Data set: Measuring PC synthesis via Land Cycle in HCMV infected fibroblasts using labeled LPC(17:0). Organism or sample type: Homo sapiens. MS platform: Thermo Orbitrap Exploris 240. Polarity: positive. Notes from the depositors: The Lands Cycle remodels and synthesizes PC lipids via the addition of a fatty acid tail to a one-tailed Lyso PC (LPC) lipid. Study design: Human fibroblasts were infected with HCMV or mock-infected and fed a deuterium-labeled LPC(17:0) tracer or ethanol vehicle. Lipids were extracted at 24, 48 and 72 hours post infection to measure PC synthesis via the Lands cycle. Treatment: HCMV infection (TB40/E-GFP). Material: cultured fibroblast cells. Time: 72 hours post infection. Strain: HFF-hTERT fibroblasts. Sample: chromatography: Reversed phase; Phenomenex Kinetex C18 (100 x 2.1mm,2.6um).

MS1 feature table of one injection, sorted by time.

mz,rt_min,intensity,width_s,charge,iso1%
678.5430,7.00,4.9e5,10,1,35
835.5272,7.00,2.6e5,9,-,-
818.5699,7.01,9.1e5,8,1,79
638.6079,7.01,6.3e5,4,-,-
890.6547,7.01,3.3e5,4,-,-
1457.9193,7.01,2.5e5,4,-,-
820.5075,7.01,2.4e5,7,-,-
714.5435,7.01,2.0e5,7,-,-
776.5210,7.02,5.4e5,7,-,-
1440.8946,7.02,4.5e5,4,-,-
398.3626,7.02,1.7e5,4,-,-
753.5960,7.02,1.6e5,7,-,-
395.3302,7.02,1.6e5,8,-,-
743.5870,7.03,7.2e5,4,-,-
698.2549,7.03,2.9e5,26,-,-
793.6138,7.03,2.7e5,7,-,-
815.7086,7.04,1.2e6,4,1,50
677.5830,7.04,6.7e5,8,1,44
933.5439,7.04,4.4e5,6,-,-
536.1651,7.06,2.2e5,17,-,-
887.5613,7.07,9.7e5,6,1,55
1488.8910,7.07,8.7e5,4,1,77
686.2009,7.07,5.5e5,36,-,-
610.5812,7.07,4.6e5,3,-,-
552.5347,7.07,4.6e5,3,-,-
798.5269,7.08,1.1e6,14,1,67
912.6409,7.08,5.1e5,5,-,-
911.6373,7.08,5.0e5,4,-,-
418.2588,7.09,5.7e5,42,-,-
887.6379,7.09,5.4e5,5,1,73
805.5751,7.09,5.2e5,9,-,-
478.3163,7.09,5.0e5,12,-,-
837.5478,7.09,4.5e5,7,-,-
827.5601,7.09,4.4e5,4,-,-
913.5688,7.09,4.3e5,6,-,-
870.6101,7.09,2.8e5,7,-,-
376.2119,7.10,6.8e5,47,1,40
209.1173,7.10,4.4e5,13,-,-
404.2064,7.10,3.7e5,6,-,-
512.5036,7.11,1.0e6,3,-,-
394.2225,7.11,7.9e5,24,-,-
812.6044,7.11,6.8e5,6,-,-
1491.1175,7.11,6.0e5,6,-,-
792.6109,7.11,5.6e5,9,-,-
838.5583,7.11,4.8e5,9,-,-
1259.7964,7.11,4.8e5,2,-,-
793.5755,7.11,4.4e5,9,-,-
497.3574,7.11,2.6e5,2,-,-
932.6218,7.12,8.9e5,7,1,60
436.2692,7.12,8.7e5,7,-,-
803.5580,7.12,8.3e5,19,-,-
678.5066,7.12,4.7e5,5,-,-
779.5399,7.12,4.2e5,7,-,-
1521.1623,7.13,7.9e5,7,-,-
758.2216,7.13,7.6e5,39,-,-
1516.1289,7.13,7.0e5,8,-,-
1479.1171,7.13,6.6e5,4,-,-
826.5583,7.13,4.3e5,5,-,-
484.2693,7.13,4.2e5,16,-,-
687.2008,7.13,2.9e5,9,-,-
814.5589,7.15,1.1e6,17,1,60
554.5143,7.15,3.6e5,3,-,-
853.5703,7.15,3.5e5,4,-,-
799.5301,7.16,5.2e5,6,-,-
762.5024,7.16,4.1e5,6,-,-
804.5550,7.17,6.1e5,12,-,-
1517.1324,7.18,8.5e5,7,-,-
767.6121,7.18,8.4e5,8,-,-
524.5037,7.18,8.2e5,2,-,-
631.5659,7.18,7.7e5,5,-,-
266.2842,7.18,6.5e5,4,-,-
826.6191,7.18,3.2e5,3,-,-
781.0540,7.18,2.8e5,4,-,-
743.6068,7.19,9.6e5,10,-,-
848.5391,7.19,6.8e5,7,1,53
796.5259,7.19,4.8e5,5,-,-
842.6274,7.19,3.3e5,3,-,-
925.5778,7.20,7.0e5,3,-,-
837.6161,7.20,6.2e5,9,1,71
1522.1676,7.20,6.1e5,9,-,-
759.2223,7.20,4.9e5,6,-,-
690.5431,7.21,8.5e5,8,-,-
552.5709,7.21,7.7e5,4,-,-
903.5948,7.21,5.8e5,4,1,68
892.5953,7.21,5.0e5,6,-,-
632.5686,7.21,4.3e5,3,-,-
760.2205,7.21,4.2e5,16,-,-
702.5426,7.21,4.0e5,13,-,-
615.5380,7.21,3.4e5,8,-,-
766.5751,7.22,7.9e5,7,-,-
550.6285,7.22,6.3e5,5,-,-
913.5773,7.22,5.3e5,5,-,-
399.3623,7.22,5.0e5,3,-,-
1357.8329,7.22,4.0e5,3,-,-
610.1840,7.23,8.2e5,46,-,-
1472.0653,7.23,3.3e5,2,-,-
837.5442,7.23,3.3e5,4,-,-
745.6039,7.23,2.7e5,5,-,-
563.5030,7.24,6.1e5,7,-,-
1335.8520,7.24,5.3e5,4,-,-
235.1692,7.24,2.8e5,10,-,-
1454.9109,7.25,5.5e5,4,1,82
509.5037,7.25,4.0e5,4,-,-
836.5399,7.26,9.4e5,9,-,-
788.5184,7.26,7.4e5,5,-,-
640.6235,7.26,6.4e5,4,-,-
806.6260,7.26,5.3e5,7,-,-
1484.1492,7.26,4.4e5,7,-,-
1492.1305,7.27,1.1e6,6,-,-
415.0368,7.27,1.0e6,3,-,-
962.6778,7.27,7.0e5,4,-,-
777.0677,7.27,6.9e5,4,-,-
1451.0903,7.27,5.6e5,4,-,-
1455.1162,7.27,5.6e5,5,-,-
281.0513,7.28,8.3e5,4,-,-
1521.1621,7.28,6.7e5,3,-,-
761.0753,7.28,4.6e5,7,-,-
1496.1495,7.28,3.9e5,8,-,-
841.5714,7.29,7.5e5,11,-,-
411.3619,7.29,4.0e5,3,-,-
674.5112,7.30,1.0e6,5,1,46
1504.1265,7.31,1.0e6,16,-,-
1502.1937,7.31,9.1e5,6,1,89
813.5453,7.31,8.5e5,9,-,-
802.5582,7.31,7.9e5,5,-,-
771.0675,7.31,7.9e5,8,-,-
896.6227,7.31,5.8e5,5,-,-
550.5189,7.31,3.8e5,4,-,-
1481.1322,7.32,1.1e6,4,1,86
532.5086,7.32,9.5e5,4,-,-
1514.1118,7.32,6.3e5,4,-,-
1251.8313,7.33,1.1e6,4,1,113
1530.1414,7.33,7.6e5,8,-,-
1476.1000,7.33,6.8e5,5,1,127
792.5584,7.34,1.1e6,6,-,-
800.5195,7.34,8.2e5,4,-,-
418.2585,7.34,4.0e5,7,-,-
589.5190,7.35,1.0e6,4,-,-
1518.1437,7.35,9.0e5,6,-,-
784.0747,7.35,7.2e5,7,-,-
692.5222,7.35,6.9e5,4,-,-
1502.1169,7.36,1.1e6,4,-,-
812.5418,7.36,1.1e6,10,-,-
556.5298,7.36,9.8e5,13,-,-
847.5998,7.36,8.9e5,5,-,-
1483.0561,7.36,7.8e5,3,1,59
1277.8453,7.36,6.9e5,5,-,-
1556.1557,7.36,6.1e5,5,-,-
1486.1638,7.36,5.9e5,5,-,-
502.2926,7.36,5.2e5,4,-,-
1540.1264,7.36,5.0e5,4,-,-
1465.1011,7.36,4.7e5,4,-,-
611.1846,7.36,4.6e5,15,-,-
541.4453,7.36,3.1e5,4,-,-
1529.1311,7.37,1.1e6,10,-,-
1526.1185,7.37,9.6e5,7,1,78
1508.0676,7.37,7.0e5,4,-,-
818.5682,7.37,6.5e5,7,-,-
590.5226,7.37,6.2e5,4,-,-
478.3165,7.37,3.7e5,7,-,-
425.3626,7.39,9.6e5,9,-,-
770.5100,7.39,8.8e5,4,-,-
816.5747,7.39,7.6e5,7,-,-
757.6219,7.40,8.9e5,5,-,-
934.6376,7.42,8.3e5,4,-,-
742.5738,7.42,7.6e5,8,-,-
502.4982,7.42,7.0e5,2,-,-
1511.1750,7.43,1.1e6,12,-,-
1490.1255,7.43,9.6e5,5,-,-
700.5266,7.45,1.1e6,15,1,55
780.5896,7.46,1.2e6,10,-,-
1567.2306,7.46,1.2e6,5,-,-
1468.9256,7.47,1.2e6,2,-,-
1495.1477,7.47,1.1e6,8,1,108
1156.8954,7.47,1.0e6,5,-,-
1437.0737,7.47,8.4e5,4,-,-
1500.1805,7.47,8.2e5,5,-,-
1491.1214,7.47,5.9e5,7,-,-
1500.0985,7.47,5.5e5,5,-,-
1132.7704,7.48,1.1e6,4,1,101
582.5498,7.48,1.0e6,5,-,-
803.5704,7.48,7.8e5,8,-,-
793.5941,7.49,9.1e5,16,-,-
764.5742,7.51,1.1e6,7,-,-
411.3624,7.51,8.5e5,3,-,-
1527.1250,7.51,6.8e5,8,-,-
804.5736,7.52,8.5e5,8,-,-
376.2118,7.53,5.8e5,15,-,-
1287.8286,7.54,1.2e6,4,-,-
685.2037,7.54,8.2e5,11,-,-
1513.1887,7.54,5.4e5,6,-,-
792.5901,7.55,1.0e6,4,-,-
1120.7732,7.55,9.5e5,4,1,91
1354.8934,7.55,8.7e5,3,-,-
1556.2390,7.56,7.3e5,4,1,131
1514.1954,7.57,5.6e5,4,-,-
1526.1220,7.57,5.4e5,10,-,-
603.5344,7.58,9.5e5,5,-,-
502.2921,7.58,7.5e5,7,-,-
1489.1062,7.58,6.7e5,4,-,-
